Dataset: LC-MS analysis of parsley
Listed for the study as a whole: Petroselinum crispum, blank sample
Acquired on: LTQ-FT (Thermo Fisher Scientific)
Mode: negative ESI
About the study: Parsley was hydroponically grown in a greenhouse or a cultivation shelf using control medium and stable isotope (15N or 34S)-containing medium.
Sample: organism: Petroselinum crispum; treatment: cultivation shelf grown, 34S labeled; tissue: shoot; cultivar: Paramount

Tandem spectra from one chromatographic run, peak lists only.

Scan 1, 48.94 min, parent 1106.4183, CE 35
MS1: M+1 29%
374.243,4.8
544.249,5.0
744.143,4.6
809.209,8.1
874.245,11.8
891.987,6.3
893.984,6.6
929.785,7.5
965.349,6.1
1076.734,4.5
1081.830,18.5
1086.038,100.0
1087.114,17.2

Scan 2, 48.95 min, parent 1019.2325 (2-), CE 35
543.538,8.7
550.519,6.3
587.415,23.0
605.022,4.2
635.228,23.7
645.017,9.3
679.000,4.3
695.686,29.9
843.577,53.2
857.012,6.2
859.928,6.3
917.556,4.3
943.215,7.8
975.401,100.0
977.635,19.6
989.624,4.5
1001.235,13.8

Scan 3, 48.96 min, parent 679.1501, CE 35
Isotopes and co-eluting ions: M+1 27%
618.377,12.2
635.316,100.0
646.371,17.9
647.385,4.0
660.276,4.2

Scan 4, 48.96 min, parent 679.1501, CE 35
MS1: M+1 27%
587.453,4.2
619.368,22.5
635.472,33.5
636.259,100.0
647.344,33.8
648.440,5.4
661.366,9.4

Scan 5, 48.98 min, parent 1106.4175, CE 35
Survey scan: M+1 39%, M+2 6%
362.376,4.9
544.404,11.3
678.331,8.7
794.131,8.7
795.353,4.8
861.192,13.7
929.461,11.3
1065.955,19.6
1086.002,100.0
1087.003,29.7
1090.614,12.6

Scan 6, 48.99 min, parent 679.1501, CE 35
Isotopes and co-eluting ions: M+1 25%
587.415,5.1
618.264,4.9
619.341,45.4
620.402,5.4
629.395,6.1
635.414,27.2
636.291,100.0
647.325,53.2
648.419,10.7
661.280,14.8

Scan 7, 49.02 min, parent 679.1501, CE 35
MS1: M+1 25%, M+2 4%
587.368,7.8
618.565,10.4
619.345,50.6
620.418,7.6
629.457,6.9
635.197,22.0
636.234,100.0
646.479,6.3
647.384,68.8
648.415,11.9
661.304,18.1

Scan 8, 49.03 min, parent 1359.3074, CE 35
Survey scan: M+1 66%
687.327,16.4
860.793,100.0
1339.774,80.5

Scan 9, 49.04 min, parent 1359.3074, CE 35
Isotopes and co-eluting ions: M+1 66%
575.342,15.7
635.392,100.0
636.245,82.6
679.155,34.5
680.135,35.5
698.529,7.9
1316.972,6.8
1329.749,6.8
1341.788,25.2

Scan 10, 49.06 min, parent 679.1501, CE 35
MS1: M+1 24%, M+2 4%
588.235,10.1
618.409,9.2
619.455,7.6
620.360,66.9
621.271,8.2
630.358,16.1
635.332,5.8
636.431,32.6
637.301,82.3
647.429,8.7
648.349,100.0
649.383,21.5
662.377,21.7

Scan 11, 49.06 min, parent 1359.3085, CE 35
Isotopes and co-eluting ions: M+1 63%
575.478,11.0
576.273,12.0
593.294,25.9
594.557,9.8
635.189,94.8
636.117,100.0
678.370,11.6
679.758,41.2
1271.862,6.7
1315.496,12.2
1319.236,14.0

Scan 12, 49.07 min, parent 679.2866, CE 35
586.365,4.5
618.339,23.9
619.423,7.1
635.264,100.0
646.360,32.8
647.379,11.1
660.291,8.2

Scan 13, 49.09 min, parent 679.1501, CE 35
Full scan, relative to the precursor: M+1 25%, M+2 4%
523.235,6.3
586.191,4.7
587.353,6.3
588.403,7.0
618.309,9.5
619.622,12.6
620.351,53.4
621.351,5.5
630.318,12.0
635.306,7.6
636.493,24.9
637.365,100.0
646.228,5.4
648.344,91.3
649.434,8.1
662.332,24.6
663.381,6.4

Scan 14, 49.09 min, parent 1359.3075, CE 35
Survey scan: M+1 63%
575.339,10.9
576.306,9.6
593.161,11.8
594.255,8.9
635.154,100.0
636.162,88.3
678.929,26.8
679.819,18.5
1271.706,5.5
1315.680,13.5

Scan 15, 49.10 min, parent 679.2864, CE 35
586.388,5.5
618.358,36.1
619.427,8.9
628.286,5.7
635.249,100.0
646.284,44.4
647.400,13.7
660.315,13.5

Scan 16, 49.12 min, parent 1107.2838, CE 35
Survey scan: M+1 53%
551.848,14.8
585.367,9.5
600.307,28.7
671.078,51.3
752.011,13.9
819.890,16.5
917.757,70.6
975.371,20.1
1048.719,65.5
1062.521,23.9
1071.116,24.8
1074.889,21.5
1075.613,18.6
1085.286,100.0
1087.382,45.6
1088.535,54.9

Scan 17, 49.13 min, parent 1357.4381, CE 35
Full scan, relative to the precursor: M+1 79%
1338.741,100.0

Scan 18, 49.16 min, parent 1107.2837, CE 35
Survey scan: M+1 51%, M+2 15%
505.146,53.3
571.466,51.9
646.585,14.2
677.018,35.5
678.203,75.0
722.273,29.1
774.442,76.2
931.465,100.0
945.175,40.0
970.350,75.0
1008.303,32.4
1063.470,53.6
1074.475,41.0
1085.169,85.7
1086.911,91.2
1087.985,46.8
1088.862,45.3
1089.535,39.3

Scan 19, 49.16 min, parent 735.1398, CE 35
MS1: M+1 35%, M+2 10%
647.192,100.0

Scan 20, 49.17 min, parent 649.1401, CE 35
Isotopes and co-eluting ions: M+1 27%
473.525,10.5
490.137,7.5
491.134,9.2
492.388,10.2
587.456,19.2
588.237,35.6
589.286,100.0
604.515,5.3
605.352,9.0
606.379,34.2
607.362,58.3
620.422,5.5
630.306,20.7
631.347,19.0

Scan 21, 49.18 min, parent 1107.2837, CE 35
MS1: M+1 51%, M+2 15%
462.137,17.5
602.509,75.8
606.462,49.4
613.742,18.0
625.386,15.2
703.185,73.4
747.220,9.5
753.333,84.3
769.760,22.3
778.254,28.6
921.392,15.9
931.411,100.0
949.478,15.8
1045.549,78.6
1063.526,89.9
1067.979,23.9
1075.653,67.4
1090.346,30.3

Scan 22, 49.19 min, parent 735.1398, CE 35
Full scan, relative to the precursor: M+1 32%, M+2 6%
647.215,100.0

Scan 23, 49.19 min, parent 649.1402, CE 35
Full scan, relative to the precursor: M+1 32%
473.427,5.3
587.441,21.8
588.332,85.3
589.311,100.0
605.221,11.6
606.276,46.0
607.262,47.0
613.379,4.0
629.797,4.7
630.421,10.7
631.431,16.1

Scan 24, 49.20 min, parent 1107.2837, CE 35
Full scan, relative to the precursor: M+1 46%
429.151,42.7
457.020,47.6
472.532,20.4
481.073,33.5
542.425,16.1
578.552,74.1
613.101,10.7
657.076,19.6
659.408,14.1
790.251,14.0
889.491,27.7
904.769,32.9
969.389,48.0
1010.068,39.8
1059.543,29.7
1086.570,62.8
1087.206,100.0
1088.728,71.5

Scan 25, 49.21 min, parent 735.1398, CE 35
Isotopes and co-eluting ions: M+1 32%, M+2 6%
648.124,100.0

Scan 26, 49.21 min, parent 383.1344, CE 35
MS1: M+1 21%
164.016,26.9
179.121,100.0
323.135,99.2
341.221,78.9

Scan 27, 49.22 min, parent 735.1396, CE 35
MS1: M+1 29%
647.198,100.0

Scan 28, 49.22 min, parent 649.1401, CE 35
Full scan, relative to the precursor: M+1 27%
388.244,4.6
415.386,4.1
473.479,8.5
505.714,5.5
523.214,5.0
554.347,5.4
587.560,20.3
588.289,77.1
589.228,100.0
606.245,20.0
607.237,49.4
616.267,4.5
630.459,21.9
631.423,9.6

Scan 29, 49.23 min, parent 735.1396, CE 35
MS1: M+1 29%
591.429,4.7
648.157,100.0

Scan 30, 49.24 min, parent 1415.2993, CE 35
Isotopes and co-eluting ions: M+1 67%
593.390,100.0

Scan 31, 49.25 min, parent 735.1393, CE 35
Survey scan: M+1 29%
647.272,10.7
648.249,100.0
691.440,4.5

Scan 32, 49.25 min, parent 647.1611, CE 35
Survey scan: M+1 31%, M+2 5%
587.229,100.0
605.241,35.4

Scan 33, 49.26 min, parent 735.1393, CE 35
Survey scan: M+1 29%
561.286,4.4
647.306,8.6
649.244,100.0
692.964,4.6
701.639,4.7

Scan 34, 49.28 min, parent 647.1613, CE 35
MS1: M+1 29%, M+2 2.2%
587.279,100.0
605.247,35.0

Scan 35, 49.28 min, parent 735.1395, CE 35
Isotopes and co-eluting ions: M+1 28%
647.208,11.7
649.123,100.0

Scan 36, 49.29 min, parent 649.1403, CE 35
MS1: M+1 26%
473.426,5.0
587.210,6.7
588.225,18.9
589.259,100.0
590.339,60.9
605.239,5.6
606.430,11.1
607.284,40.3
608.340,30.0
631.273,13.0
632.357,8.4

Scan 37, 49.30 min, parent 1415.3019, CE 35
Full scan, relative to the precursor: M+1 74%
1327.369,100.0

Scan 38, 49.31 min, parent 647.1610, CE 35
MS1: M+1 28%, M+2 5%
587.228,100.0
605.246,36.6

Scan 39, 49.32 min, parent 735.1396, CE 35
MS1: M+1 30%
299.166,4.8
357.681,4.3
561.377,6.9
648.320,11.1
649.326,100.0
719.375,7.3

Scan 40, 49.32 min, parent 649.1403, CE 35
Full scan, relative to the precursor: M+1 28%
473.532,5.4
588.329,13.6
589.299,38.8
590.269,100.0
606.021,6.4
607.225,21.8
608.267,36.2

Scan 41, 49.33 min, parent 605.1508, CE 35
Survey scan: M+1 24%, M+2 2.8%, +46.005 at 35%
269.059,100.0
443.248,4.5
473.310,33.5
545.244,33.5
563.268,54.5

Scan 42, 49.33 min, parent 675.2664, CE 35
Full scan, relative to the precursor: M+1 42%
599.322,56.5
643.295,100.0

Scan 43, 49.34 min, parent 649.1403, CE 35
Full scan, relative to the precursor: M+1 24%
473.382,7.8
588.311,14.0
589.439,44.8
590.368,100.0
606.428,4.6
607.259,12.5
608.326,44.9
631.448,5.4

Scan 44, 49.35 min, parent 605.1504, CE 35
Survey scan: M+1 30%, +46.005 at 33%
269.070,100.0
311.205,6.2
473.218,40.3
545.268,38.7
563.264,56.9

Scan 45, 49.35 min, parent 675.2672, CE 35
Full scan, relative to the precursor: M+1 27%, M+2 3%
599.428,55.1
643.265,100.0

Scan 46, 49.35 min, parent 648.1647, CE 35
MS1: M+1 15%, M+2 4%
587.261,67.0
588.248,100.0
605.267,29.9
606.251,44.3

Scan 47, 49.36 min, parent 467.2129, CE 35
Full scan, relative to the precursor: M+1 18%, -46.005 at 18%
305.216,22.9
421.219,100.0
423.319,21.8

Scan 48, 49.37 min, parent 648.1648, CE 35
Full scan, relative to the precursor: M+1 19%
587.264,85.4
588.252,100.0
605.273,35.3
606.270,42.2

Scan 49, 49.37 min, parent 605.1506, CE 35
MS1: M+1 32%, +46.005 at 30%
269.023,100.0
311.111,5.1
443.180,4.5
473.198,33.5
545.269,43.1
563.251,52.7

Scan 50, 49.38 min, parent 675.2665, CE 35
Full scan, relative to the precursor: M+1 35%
599.345,51.2
643.271,100.0

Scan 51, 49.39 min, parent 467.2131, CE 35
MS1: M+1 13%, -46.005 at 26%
305.098,8.5
421.252,100.0
423.331,20.3

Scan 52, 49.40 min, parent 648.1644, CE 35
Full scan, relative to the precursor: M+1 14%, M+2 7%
587.300,100.0
588.366,93.0
605.256,51.3
606.235,37.6

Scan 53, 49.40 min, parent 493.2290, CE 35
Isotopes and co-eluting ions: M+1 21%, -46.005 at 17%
447.310,100.0
474.467,7.8
475.567,5.8

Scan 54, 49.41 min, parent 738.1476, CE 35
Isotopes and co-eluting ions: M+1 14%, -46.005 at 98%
648.123,21.3
649.401,23.5
650.232,100.0

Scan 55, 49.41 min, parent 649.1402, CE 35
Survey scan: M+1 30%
474.360,15.3
506.272,8.0
518.237,4.8
547.466,5.2
569.334,6.3
587.236,6.1
588.308,10.3
589.378,37.6
590.346,66.9
591.271,96.1
605.278,8.5
607.190,100.0
608.348,67.6
609.402,46.2
615.439,23.2
619.251,5.7
632.212,17.1
633.383,70.5

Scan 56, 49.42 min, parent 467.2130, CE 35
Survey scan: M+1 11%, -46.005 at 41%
158.951,9.4
160.999,4.8
171.143,5.5
227.219,5.4
243.069,17.8
291.146,17.3
303.126,5.8
305.170,41.8
334.978,8.5
349.334,17.0
377.280,7.1
387.440,5.0
407.304,14.4
421.428,43.2
422.260,8.6
423.227,100.0
431.379,6.5
449.377,26.4

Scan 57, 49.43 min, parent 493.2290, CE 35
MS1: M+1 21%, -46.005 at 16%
432.287,4.0
447.314,100.0
474.396,7.1

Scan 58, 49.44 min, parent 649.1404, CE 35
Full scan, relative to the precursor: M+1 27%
463.451,6.3
469.443,6.1
474.445,8.6
548.345,7.5
549.262,8.3
564.467,8.7
588.133,10.4
589.023,25.3
590.239,50.8
591.237,100.0
605.388,7.4
606.151,10.5
607.229,94.2
608.193,27.9
609.309,59.9
615.329,10.7
632.712,47.0
633.363,61.7

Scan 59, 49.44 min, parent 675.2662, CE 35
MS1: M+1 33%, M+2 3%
582.572,4.6
587.219,8.5
599.253,11.0
600.335,36.9
601.257,18.4
617.166,21.0
625.127,5.0
627.271,4.9
644.407,58.7
645.347,100.0
647.345,9.7
659.439,10.3

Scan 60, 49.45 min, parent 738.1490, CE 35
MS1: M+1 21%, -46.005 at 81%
561.582,4.1
648.296,16.7
650.132,100.0
694.161,4.1

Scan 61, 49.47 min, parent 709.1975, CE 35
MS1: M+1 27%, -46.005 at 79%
269.764,11.6
502.955,16.4
524.537,13.7
533.398,100.0
545.494,8.0
575.814,7.2
586.023,25.4
586.931,21.5
618.460,22.8
632.224,18.7
647.531,39.4
649.570,73.8
663.417,10.8
665.504,46.5
667.639,36.3
677.174,13.5
690.260,15.1
691.478,62.4

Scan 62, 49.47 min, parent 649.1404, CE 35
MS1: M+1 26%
315.120,5.6
474.391,4.6
521.478,5.6
588.363,8.0
589.302,22.5
590.303,80.1
591.380,44.5
605.271,12.2
606.125,8.0
607.253,100.0
608.269,40.8
609.294,17.1
614.242,6.5
615.371,11.5
630.876,5.7
632.407,16.2
633.359,32.3

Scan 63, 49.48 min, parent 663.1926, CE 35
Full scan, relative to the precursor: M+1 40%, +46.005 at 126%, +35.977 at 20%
357.413,5.1
487.422,8.5
545.182,26.5
563.443,10.4
601.202,16.5
619.242,100.0
631.455,16.0
636.040,4.2
645.258,98.3

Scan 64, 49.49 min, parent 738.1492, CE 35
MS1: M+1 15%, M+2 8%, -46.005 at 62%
648.206,15.8
649.263,8.5
650.249,100.0
694.062,5.3

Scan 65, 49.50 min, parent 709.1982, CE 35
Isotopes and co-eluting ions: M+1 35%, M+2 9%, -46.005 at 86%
419.360,12.8
465.454,24.0
492.171,24.6
503.312,25.1
533.328,100.0
538.576,12.4
614.340,37.0
623.291,14.7
629.580,50.1
635.293,35.7
647.422,19.5
649.547,30.5
663.333,39.0
665.425,66.4
666.783,22.2
667.605,50.0
690.807,59.3
691.511,15.1

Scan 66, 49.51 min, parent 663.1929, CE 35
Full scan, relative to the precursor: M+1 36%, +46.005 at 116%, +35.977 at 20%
545.286,10.9
563.249,4.7
619.236,100.0
645.248,35.1

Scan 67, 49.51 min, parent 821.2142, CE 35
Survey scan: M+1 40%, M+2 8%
777.291,100.0

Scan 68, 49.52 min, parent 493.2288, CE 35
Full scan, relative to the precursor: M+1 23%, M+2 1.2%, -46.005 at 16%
175.038,12.8
228.157,11.1
238.840,23.6
253.103,16.9
255.314,23.9
301.194,28.6
327.069,25.1
329.167,16.1
349.350,13.3
363.370,11.4
378.181,12.2
406.324,26.3
422.337,27.4
432.312,12.6
444.515,11.4
450.502,15.7
475.487,100.0
476.269,55.3

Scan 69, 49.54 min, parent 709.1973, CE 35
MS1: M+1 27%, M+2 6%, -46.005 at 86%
413.418,33.1
437.302,7.0
447.269,10.8
465.005,10.1
473.222,13.6
509.350,8.1
533.375,100.0
545.325,6.6
547.421,10.8
613.374,11.8
623.151,19.7
628.880,19.0
647.467,8.1
667.615,39.5
677.399,9.8
678.680,10.0
691.071,17.4
695.758,17.0

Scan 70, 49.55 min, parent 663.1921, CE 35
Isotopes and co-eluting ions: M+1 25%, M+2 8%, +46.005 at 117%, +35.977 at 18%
545.237,10.8
619.307,100.0
644.727,10.7
645.360,38.0

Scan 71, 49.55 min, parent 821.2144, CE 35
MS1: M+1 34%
777.270,100.0

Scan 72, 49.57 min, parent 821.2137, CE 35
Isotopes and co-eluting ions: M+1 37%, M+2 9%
777.274,100.0

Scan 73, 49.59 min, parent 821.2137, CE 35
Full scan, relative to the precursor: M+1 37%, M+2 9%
777.296,100.0
778.321,10.4

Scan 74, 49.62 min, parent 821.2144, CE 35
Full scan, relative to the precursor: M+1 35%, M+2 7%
777.292,100.0
